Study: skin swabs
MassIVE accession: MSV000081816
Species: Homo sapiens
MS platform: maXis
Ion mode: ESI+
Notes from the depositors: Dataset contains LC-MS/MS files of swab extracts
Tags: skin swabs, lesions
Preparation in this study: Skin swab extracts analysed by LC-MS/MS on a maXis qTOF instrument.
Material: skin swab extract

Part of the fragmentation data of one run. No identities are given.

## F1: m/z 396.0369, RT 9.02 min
228.1204; 999 / 394.3443; 333 / 338.3479; 142 / 394.2974; 134 / 394.2034; 129 / 226.1115; 103 / 377.1902; 102 / 193.0486; 96 / 394.4150; 95 / 257.9583; 92 / 341.2585; 91 / 189.0164; 88 / 311.9193; 68 / 229.1210; 66

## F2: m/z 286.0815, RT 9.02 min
228.1203; 999 / 217.8863; 313 / 216.9037; 280 / 230.8762; 225 / 229.1218; 220 / 261.8898; 214 / 82.9449; 203 / 227.1073; 203 / 245.8791; 178 / 263.8891; 159 / 205.1916; 112 / 240.8705; 80 / 268.1862; 41 / 203.8573; 38

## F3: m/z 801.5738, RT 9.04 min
801.5655; 999 / 173.1533; 272 / 601.4263; 256 / 272.1896; 192 / 793.5665; 175 / 174.1611; 169 / 273.1833; 157 / 228.1168; 141 / 290.2270; 139 / 206.1397; 129 / 244.1803; 129 / 255.1520; 129 / 458.9971; 128 / 289.2358; 120

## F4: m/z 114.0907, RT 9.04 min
114.0908; 999 / 100.0027; 229

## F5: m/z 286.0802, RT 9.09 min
228.1179; 999 / 281.9010; 125 / 80.9477; 106 / 220.8658; 105 / 215.8818; 104 / 261.8989; 91 / 263.8951; 87 / 197.1341; 72 / 165.0893; 60 / 130.0866; 57 / 284.3005; 57 / 217.9080; 55 / 257.8890; 39 / 279.9071; 35

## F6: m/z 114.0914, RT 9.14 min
114.0913; 999 / 113.0690; 174 / 113.2535; 49

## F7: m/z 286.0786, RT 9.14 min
228.1196; 999 / 284.3368; 240 / 286.0776; 215 / 262.8977; 213 / 261.9002; 205 / 280.9114; 188 / 279.9196; 148 / 229.1235; 123 / 263.8910; 123 / 269.1431; 123 / 267.2362; 115 / 243.8761; 111 / 233.8977; 96 / 228.9806; 46

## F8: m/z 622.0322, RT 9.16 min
622.0308; 999 / 228.1207; 463 / 620.1592; 257 / 619.1570; 215 / 619.4157; 200 / 619.3467; 189 / 229.9276; 185 / 321.0751; 178 / 270.9217; 168 / 121.0116; 151 / 321.0176; 147 / 619.7297; 144 / 277.1304; 138 / 301.1221; 134

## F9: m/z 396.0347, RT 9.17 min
228.1178; 999 / 228.0813; 171 / 239.0240; 166 / 156.9857; 159 / 324.2737; 157 / 293.1485; 139 / 377.3204; 128 / 255.8580; 115 / 269.1455; 103 / 347.2381; 101 / 229.1216; 94 / 353.2692; 94 / 225.2095; 63 / 394.2247; 56

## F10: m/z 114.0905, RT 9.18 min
114.0912; 999 / 114.1451; 149 / 114.0699; 127 / 114.0260; 108

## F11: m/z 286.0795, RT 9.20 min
228.1200; 999 / 229.1195; 392 / 201.1137; 195 / 261.8891; 139 / 243.8748; 129 / 192.8633; 126 / 263.8918; 126 / 240.1415; 124 / 126.9668; 116 / 286.0761; 109 / 80.9458; 105 / 212.8974; 101 / 128.9620; 92 / 279.9040; 90

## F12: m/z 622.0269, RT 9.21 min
622.0259; 999 / 228.1204; 155 / 413.9701; 118 / 371.4070; 110 / 228.9039; 95 / 254.9257; 95 / 274.9356; 91 / 307.0880; 90 / 230.9530; 82 / 343.1611; 79 / 416.9556; 75 / 540.0171; 74 / 370.0117; 71 / 619.3965; 70

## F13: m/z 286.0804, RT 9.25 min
228.1194; 999 / 263.8881; 456 / 217.8846; 416 / 243.8853; 411 / 228.0960; 279 / 261.8915; 250 / 167.0174; 198 / 225.1823; 195 / 229.1265; 182 / 157.9926; 168 / 263.7343; 159 / 176.8556; 152 / 199.8932; 150 / 263.9255; 143

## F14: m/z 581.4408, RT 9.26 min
581.4370; 999 / 579.6627; 545 / 578.6696; 323 / 282.2817; 242 / 522.6104; 191 / 243.0474; 174 / 163.0176; 154 / 255.2359; 152 / 228.1239; 149 / 524.5951; 144 / 327.3660; 142 / 89.0570; 130 / 579.5978; 129 / 300.3545; 125

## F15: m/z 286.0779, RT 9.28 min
228.1186; 999 / 243.8788; 226 / 166.1681; 150 / 126.9590; 145 / 225.1230; 114 / 269.1811; 111 / 245.8855; 106 / 256.8909; 101 / 263.9904; 101 / 216.8889; 98 / 284.2851; 96 / 252.9163; 85 / 116.9713; 82 / 218.1605; 82

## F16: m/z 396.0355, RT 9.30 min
228.1200; 999 / 229.1216; 300 / 207.1785; 131 / 82.9458; 120 / 299.1263; 120 / 225.0889; 82 / 351.1843; 79 / 272.2113; 65 / 238.0909; 63 / 228.2413; 59 / 379.3227; 56 / 250.1035; 54

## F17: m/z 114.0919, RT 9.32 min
114.0910; 999 / 114.0276; 115 / 113.0681; 112 / 114.2377; 30

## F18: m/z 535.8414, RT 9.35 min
489.8174; 999 / 363.7873; 744 / 282.2764; 562 / 471.8004; 487 / 318.7918; 425 / 408.7876; 395 / 489.7546; 372 / 490.8125; 372 / 316.7947; 312 / 444.9513; 273 / 336.7947; 255 / 273.7925; 241 / 319.7915; 232 / 415.8035; 227

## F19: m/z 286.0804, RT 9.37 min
228.1224; 999 / 243.8920; 269 / 261.8921; 264 / 202.8668; 235 / 229.1215; 210 / 115.9597; 195 / 244.8958; 175 / 217.8873; 164 / 263.8854; 129 / 235.8916; 125 / 245.8762; 123 / 240.8725; 116 / 284.2976; 111 / 216.8978; 106

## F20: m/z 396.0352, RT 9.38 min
228.1199; 999 / 82.9442; 126 / 286.0774; 125 / 237.0694; 106 / 286.7485; 106 / 213.0409; 88 / 191.1750; 79 / 393.3885; 72 / 229.1263; 65 / 374.2032; 54

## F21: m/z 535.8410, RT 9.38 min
489.8072; 999 / 318.7929; 583 / 282.2764; 396 / 363.7835; 361 / 471.7964; 347 / 490.8109; 267 / 512.8213; 238 / 408.7901; 221 / 295.9689; 158 / 274.8035; 153 / 167.0534; 131 / 290.7945; 122 / 244.7953; 118 / 406.7884; 115

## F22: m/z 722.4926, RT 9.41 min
663.4479; 999 / 495.2637; 643 / 551.3289; 448 / 664.4573; 441 / 685.4376; 408 / 607.3955; 323 / 383.1423; 284 / 608.3939; 228 / 327.0749; 219 / 228.1129; 172 / 439.2003; 159 / 496.2688; 104 / 552.3126; 92 / 440.2066; 79

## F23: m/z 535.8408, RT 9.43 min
282.2750; 999 / 363.7879; 632 / 318.7943; 599 / 489.8098; 567 / 283.2800; 418 / 408.7874; 347 / 381.8030; 302 / 273.7888; 296 / 379.8092; 279 / 281.2980; 259 / 291.8222; 220 / 494.3701; 220 / 409.8011; 214 / 281.2075; 198

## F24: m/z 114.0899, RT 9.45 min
114.0923; 999 / 114.1668; 143 / 113.0697; 112 / 113.1134; 76

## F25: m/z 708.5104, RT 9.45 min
708.5193; 999 / 607.3905; 899 / 439.2006; 851 / 551.3249; 729 / 496.2678; 632 / 663.4468; 577 / 495.2663; 565 / 383.1431; 438 / 608.4075; 335 / 440.1959; 328 / 664.4548; 297 / 327.0761; 293 / 552.3301; 214 / 669.4578; 206

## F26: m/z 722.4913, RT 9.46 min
663.4553; 999 / 495.2668; 606 / 685.4346; 462 / 607.3990; 404 / 439.1958; 313 / 551.3208; 310 / 327.0724; 271 / 608.3903; 268 / 664.4559; 256 / 552.3296; 253 / 440.2026; 237 / 496.2675; 208 / 719.6299; 147 / 441.2079; 142

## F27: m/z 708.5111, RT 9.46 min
495.2619; 999 / 708.5042; 964 / 551.3270; 862 / 439.2035; 632 / 607.3997; 578 / 228.1163; 383 / 327.0821; 383 / 161.9839; 341 / 663.4585; 316 / 328.0874; 287 / 609.3925; 274 / 664.4445; 274 / 552.3244; 265 / 409.2585; 255

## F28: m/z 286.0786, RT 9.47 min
261.8937; 999 / 228.1208; 937 / 215.8913; 579 / 245.8833; 368 / 243.8938; 300 / 220.9978; 273 / 204.8404; 241 / 115.9796; 203 / 281.9005; 203 / 244.8971; 195 / 263.9072; 187 / 245.1487; 171 / 263.8836; 160 / 229.1163; 144

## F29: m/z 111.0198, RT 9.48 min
111.0192; 999 / 100.0113; 541

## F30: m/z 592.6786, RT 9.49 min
592.6736; 999 / 310.3099; 288 / 228.1196; 271 / 311.3118; 229 / 338.3406; 100 / 528.3114; 85 / 415.8200; 83 / 589.4225; 77 / 315.0190; 76 / 590.5555; 64 / 305.8346; 63 / 192.9596; 58 / 525.6001; 54 / 293.1422; 49

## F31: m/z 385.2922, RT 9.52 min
385.2876; 999 / 231.0879; 205 / 383.3410; 205 / 228.1302; 186 / 383.0997; 181 / 383.2074; 123 / 339.3537; 121 / 383.2808; 105 / 299.1230; 91

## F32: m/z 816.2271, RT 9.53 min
355.0698; 999 / 356.0689; 525 / 430.0858; 262 / 228.1227; 257 / 299.0559; 255 / 239.0930; 248 / 221.0772; 228 / 117.0878; 215 / 281.0474; 215 / 357.0750; 209 / 813.6346; 162 / 345.0169; 159 / 577.1454; 155 / 479.3414; 153

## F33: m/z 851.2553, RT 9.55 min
371.0999; 999 / 299.0638; 911 / 807.9889; 567 / 355.0701; 562 / 281.0468; 506 / 446.1273; 501 / 429.0898; 474 / 287.0154; 384 / 430.0837; 373 / 285.0027; 370 / 373.0835; 370 / 341.0204; 368 / 356.0717; 301 / 372.1021; 290

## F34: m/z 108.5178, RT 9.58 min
108.0827; 999 / 107.9671; 834 / 108.0647; 202

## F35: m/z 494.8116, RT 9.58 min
274.8017; 999 / 489.8089; 720 / 471.7941; 667 / 242.2841; 607 / 273.7970; 414 / 228.1349; 373 / 325.0509; 373 / 318.8217; 343 / 487.8092; 339 / 190.0537; 320 / 226.0297; 301 / 426.7969; 283 / 428.8204; 275 / 458.9144; 275

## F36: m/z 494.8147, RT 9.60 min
453.7801; 999 / 319.7973; 900 / 298.3405; 788 / 318.8006; 724 / 242.2852; 675 / 288.0740; 675 / 228.1190; 661 / 229.8145; 612 / 291.8044; 598 / 471.7784; 598 / 455.7915; 584 / 161.0062; 577 / 274.7940; 577 / 218.2128; 541

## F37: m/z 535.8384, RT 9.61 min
489.8080; 999 / 318.7903; 739 / 319.7943; 498 / 363.7953; 485 / 487.8075; 398 / 299.3022; 391 / 228.1158; 389 / 274.8049; 366 / 282.2732; 346 / 98.9815; 305 / 316.7906; 303 / 408.7873; 273 / 494.7971; 239 / 426.8140; 221

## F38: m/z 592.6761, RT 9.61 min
592.6757; 999 / 310.3067; 216 / 228.1197; 212 / 334.9712; 98 / 569.8181; 94 / 298.3004; 84 / 300.0743; 83 / 206.1419; 80 / 341.3146; 68 / 533.5002; 61 / 259.1352; 55 / 574.1206; 55 / 285.9728; 53 / 354.3362; 51

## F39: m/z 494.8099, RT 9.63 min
228.1140; 999 / 489.8095; 952 / 453.7782; 566 / 318.7896; 365 / 361.7375; 333 / 471.7993; 333 / 377.8396; 330 / 197.1935; 312 / 153.0511; 301 / 426.8123; 301 / 233.1414; 283 / 229.7959; 279 / 137.1291; 276 / 229.1203; 272

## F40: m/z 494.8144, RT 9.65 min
229.1260; 999 / 316.7960; 887 / 318.7927; 828 / 270.3145; 756 / 228.1161; 723 / 288.1630; 723 / 489.8044; 683 / 471.7983; 611 / 338.0857; 572 / 288.0742; 552 / 252.9220; 545 / 242.2827; 539 / 252.2431; 539 / 490.8020; 486

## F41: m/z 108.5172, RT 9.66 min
107.9688; 999

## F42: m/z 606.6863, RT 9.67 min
606.6895; 999 / 550.6329; 129 / 298.3498; 56 / 563.5469; 49 / 401.1718; 46 / 582.9581; 46 / 562.9611; 45 / 299.0140; 44 / 241.1212; 43 / 403.8421; 43 / 551.6290; 43 / 233.0278; 43 / 183.0368; 42 / 256.1241; 41

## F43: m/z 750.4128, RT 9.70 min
709.3804; 999 / 710.3815; 504 / 711.3766; 320 / 750.4068; 179 / 693.3428; 132 / 712.3754; 99 / 695.3423; 92 / 471.1543; 65 / 694.3474; 60 / 637.2694; 43 / 516.8651; 42 / 487.1790; 39 / 398.8185; 38 / 317.0396; 37

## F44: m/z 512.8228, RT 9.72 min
228.1203; 999 / 107.9623; 319 / 275.7932; 284 / 470.8136; 255 / 311.1046; 250 / 337.1667; 234 / 471.7841; 231 / 244.8023; 220 / 456.8198; 213 / 255.2674; 199 / 226.1047; 197 / 240.9705; 194 / 298.0411; 189 / 346.0377; 175

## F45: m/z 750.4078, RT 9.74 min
709.3827; 999 / 711.3818; 494 / 710.3834; 474 / 750.4110; 248 / 693.3433; 163 / 712.4282; 80 / 712.3784; 79 / 695.3467; 50 / 694.3575; 47 / 332.1409; 42 / 315.0617; 40 / 521.2136; 40 / 228.1225; 35 / 250.1716; 35

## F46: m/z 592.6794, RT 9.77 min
592.6733; 999 / 228.1206; 140 / 239.0898; 76 / 299.2993; 73 / 590.4128; 70 / 281.2815; 69 / 590.5624; 68 / 164.0739; 66 / 293.2112; 64 / 552.9639; 64 / 355.0685; 62 / 458.9260; 62 / 476.3533; 59 / 510.6879; 59

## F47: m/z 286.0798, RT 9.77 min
228.1176; 999 / 261.8932; 290 / 281.9006; 220 / 243.8852; 205 / 217.8827; 177 / 229.1370; 166 / 232.8690; 159 / 186.1075; 137 / 216.8963; 136 / 264.9045; 133 / 216.0234; 131 / 230.8792; 130 / 116.9678; 128 / 215.8860; 123

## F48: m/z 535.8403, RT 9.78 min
489.8069; 999 / 318.7917; 639 / 471.7957; 532 / 490.8148; 377 / 408.7906; 349 / 290.7965; 344 / 367.9591; 285 / 453.7612; 268 / 299.3368; 266 / 487.7979; 249 / 244.8067; 244 / 234.0106; 235 / 451.7773; 204 / 231.2117; 199

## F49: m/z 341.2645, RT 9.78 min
339.3452; 999 / 341.2672; 721 / 239.0059; 439 / 301.0088; 429 / 222.0242; 399 / 243.9779; 383 / 180.1491; 353 / 217.1148; 348 / 238.1183; 348 / 264.0481; 348 / 228.1182; 338 / 256.8144; 272 / 318.8818; 55

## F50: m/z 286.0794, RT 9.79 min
228.1205; 999 / 261.8960; 223 / 229.1261; 182 / 215.8947; 119 / 230.8770; 112 / 263.8975; 108 / 216.1107; 95 / 228.1555; 89 / 192.8687; 85 / 193.8666; 83 / 210.8791; 77 / 243.8752; 77 / 228.0858; 76 / 284.0550; 76

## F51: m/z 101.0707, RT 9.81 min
101.0724; 999 / 100.1118; 87

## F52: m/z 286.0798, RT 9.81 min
228.1185; 999 / 243.8797; 347 / 261.9016; 327 / 229.1287; 222 / 233.9063; 208 / 284.1953; 190 / 214.1360; 180 / 228.0322; 163 / 246.1301; 161 / 215.8839; 159 / 222.8711; 157 / 128.9618; 153 / 237.8649; 149 / 263.8912; 149

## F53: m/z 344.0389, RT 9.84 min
228.1203; 999 / 229.1159; 184 / 239.2406; 142 / 161.0965; 141 / 279.8749; 120 / 297.8995; 117 / 320.9169; 115 / 284.1761; 112 / 245.8880; 107 / 230.9248; 106 / 158.9606; 104 / 214.0983; 102 / 299.8827; 96 / 318.1626; 61

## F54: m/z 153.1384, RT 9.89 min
153.1376; 999 / 96.0733; 118

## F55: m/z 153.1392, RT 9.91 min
153.1366; 999 / 136.1114; 38

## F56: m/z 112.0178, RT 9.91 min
83.1070; 999 / 100.0128; 914 / 112.0144; 113

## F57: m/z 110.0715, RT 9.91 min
106.0145; 999 / 96.0679; 877 / 97.0094; 861 / 104.1160; 160

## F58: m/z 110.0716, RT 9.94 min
110.0717; 999 / 96.0641; 57 / 100.9494; 52 / 97.0062; 18

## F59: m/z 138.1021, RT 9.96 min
138.0996; 999 / 116.9722; 341 / 119.9555; 327 / 97.0744; 243 / 97.9499; 180 / 108.9605; 150 / 123.0824; 148 / 120.0787; 142 / 125.9665; 124 / 98.9503; 96 / 95.9729; 92

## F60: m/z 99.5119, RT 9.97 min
87.0023; 999 / 88.0036; 911 / 97.0080; 591 / 98.0066; 505 / 79.0004; 282 / 96.0091; 196 / 91.0058; 158 / 92.9494; 97 / 77.9947; 92 / 97.9540; 89 / 79.9966; 82

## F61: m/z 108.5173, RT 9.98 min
87.0016; 999 / 98.0135; 915 / 86.0045; 203 / 82.9954; 198 / 94.9442; 173 / 98.1353; 163 / 90.9481; 150 / 96.0094; 46 / 96.9605; 46

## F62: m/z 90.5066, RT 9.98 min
88.0012; 999 / 79.0211; 977 / 87.0009; 944 / 78.9987; 884 / 88.0220; 599 / 78.0020; 527 / 83.9984; 478 / 82.9949; 472

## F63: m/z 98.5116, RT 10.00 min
87.0041; 999 / 77.9988; 431 / 88.0026; 390 / 96.0087; 362 / 97.0040; 69 / 76.9990; 62 / 77.8890; 61 / 90.9453; 59 / 74.9358; 52 / 78.9978; 51 / 82.9961; 47

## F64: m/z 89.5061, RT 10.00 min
87.0033; 999 / 77.9977; 117 / 88.0054; 55 / 77.9266; 37
